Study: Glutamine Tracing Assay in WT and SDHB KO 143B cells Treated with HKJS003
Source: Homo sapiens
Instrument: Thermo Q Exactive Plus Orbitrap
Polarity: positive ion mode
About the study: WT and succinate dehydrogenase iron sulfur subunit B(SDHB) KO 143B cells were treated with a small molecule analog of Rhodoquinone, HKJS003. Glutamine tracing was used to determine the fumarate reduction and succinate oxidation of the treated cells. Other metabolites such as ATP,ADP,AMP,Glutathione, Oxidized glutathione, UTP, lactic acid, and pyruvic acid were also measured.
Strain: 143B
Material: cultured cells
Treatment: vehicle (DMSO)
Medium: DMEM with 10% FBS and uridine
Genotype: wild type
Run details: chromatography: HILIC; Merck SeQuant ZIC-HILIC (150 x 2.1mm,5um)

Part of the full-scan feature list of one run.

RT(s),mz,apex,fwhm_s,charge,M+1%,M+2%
495,106.075,4.2e5,17,-,-,-
495,152.093,3.9e5,16,-,-,-
497,154.087,6.0e8,16,1,0,1
497,136.064,5.5e8,16,1,0,1
497,89.055,1.4e8,8,-,-,-
497,177.090,3.2e7,16,1,2,1
497,153.084,2.5e7,16,-,-,-
497,135.061,2.3e7,16,-,-,-
497,130.050,1.9e7,14,1,6,-
497,147.076,1.9e7,8,1,6,2
497,107.079,1.2e7,14,-,-,-
497,153.090,8.8e6,16,1,19,10
497,126.022,8.6e6,10,1,4,5
497,88.052,4.7e6,8,-,-,-
497,84.045,4.1e6,16,1,7,-
497,107.066,2.5e6,14,-,-,-
497,134.057,1.8e6,16,-,-,-
497,307.167,1.0e6,16,-,-,-
497,171.077,9.0e5,17,-,-,-
497,180.103,7.4e5,13,-,-,-
497,82.052,5.8e5,14,-,-,-
497,137.067,5.7e5,11,-,-,-
497,118.053,4.8e5,10,-,-,-
497,152.087,4.5e5,14,-,-,-
497,87.049,4.4e5,14,-,-,-
497,101.071,4.2e5,16,-,-,-
497,91.060,4.0e5,10,-,-,-
498,664.116,6.2e6,14,1,27,8
498,152.081,1.9e6,16,-,-,-
498,110.027,1.2e6,14,-,-,-
498,131.047,6.6e5,24,-,-,-
498,90.063,4.3e5,13,-,-,-
500,154.094,3.7e6,16,-,-,-
500,136.069,3.5e6,16,1,16,-
500,123.056,1.8e6,16,-,-,-
500,83.060,1.1e6,13,-,-,-
500,332.562,6.2e5,8,-,-,-
501,74.097,1.6e7,6,-,-,-
501,154.093,2.9e6,17,-,-,-
501,89.059,7.5e5,13,-,-,-
501,136.046,4.8e5,14,-,-,-
502,146.092,2.2e6,13,-,-,-
502,329.137,4.6e5,18,-,-,-
504,89.055,7.0e7,7,-,-,-
504,111.092,1.6e6,95,-,-,-
504,158.046,5.9e5,17,-,-,-
504,272.172,3.9e5,34,-,-,-
505,74.097,2.0e7,9,-,-,-
505,176.069,7.4e6,11,-,-,-
505,158.059,8.5e5,18,-,-,-
507,195.088,9.5e5,11,-,-,-
507,190.071,8.7e5,10,-,-,-
507,234.077,8.7e5,9,-,-,-
507,196.085,6.0e5,13,-,-,-
507,192.043,5.4e5,10,-,-,-
507,250.051,4.8e5,9,-,-,-
508,198.051,5.6e5,9,-,-,-
509,104.107,8.7e5,7,-,-,-
511,139.123,1.9e6,41,-,-,-
511,114.092,7.6e5,85,1,9,-
511,148.060,5.3e5,4,-,-,-
512,90.055,4.6e6,10,-,-,-
512,88.076,4.4e6,45,-,-,-
514,113.108,2.8e6,17,-,-,-
514,361.183,9.5e5,13,1,12,-
515,104.071,1.7e6,16,1,6,-
515,150.061,6.7e5,4,-,-,-
517,156.077,2.0e7,28,1,6,-
517,88.058,7.9e6,6,-,-,-
517,335.090,2.5e6,16,-,-,-
517,336.087,1.9e6,16,-,-,-
517,134.057,1.6e6,6,-,-,-
517,227.114,1.3e6,13,1,10,-
517,152.074,1.3e6,4,-,-,-
517,86.052,1.3e6,4,-,-,-
517,153.071,1.2e6,4,-,-,-
517,83.061,7.4e5,18,-,-,-
517,144.982,6.8e5,83,-,-,-
517,87.045,4.3e5,11,-,-,-
518,308.091,3.1e7,11,1,9,3
518,313.108,1.7e7,11,-,-,-
518,314.105,1.2e7,11,1,2,5
518,118.087,8.0e6,20,-,-,-
518,309.088,5.2e6,11,-,-,-
518,110.072,4.8e6,24,1,5,-
518,330.073,4.5e6,14,-,-,-
518,311.102,3.1e6,11,1,15,-
518,113.108,2.8e6,13,-,-,-
518,312.098,2.2e6,11,-,-,-
518,179.049,1.2e6,11,-,-,-
518,315.102,1.1e6,10,1,15,-
518,331.069,8.2e5,14,-,-,-
518,133.054,6.5e5,6,-,-,-
518,100.076,4.2e5,16,-,-,-
519,74.097,1.8e7,11,-,-,-
519,132.057,1.4e6,6,-,-,-
519,346.047,9.6e5,14,-,-,-
519,351.064,5.7e5,14,-,-,-
519,76.040,4.7e5,7,-,-,-
519,333.084,4.5e5,17,-,-,-
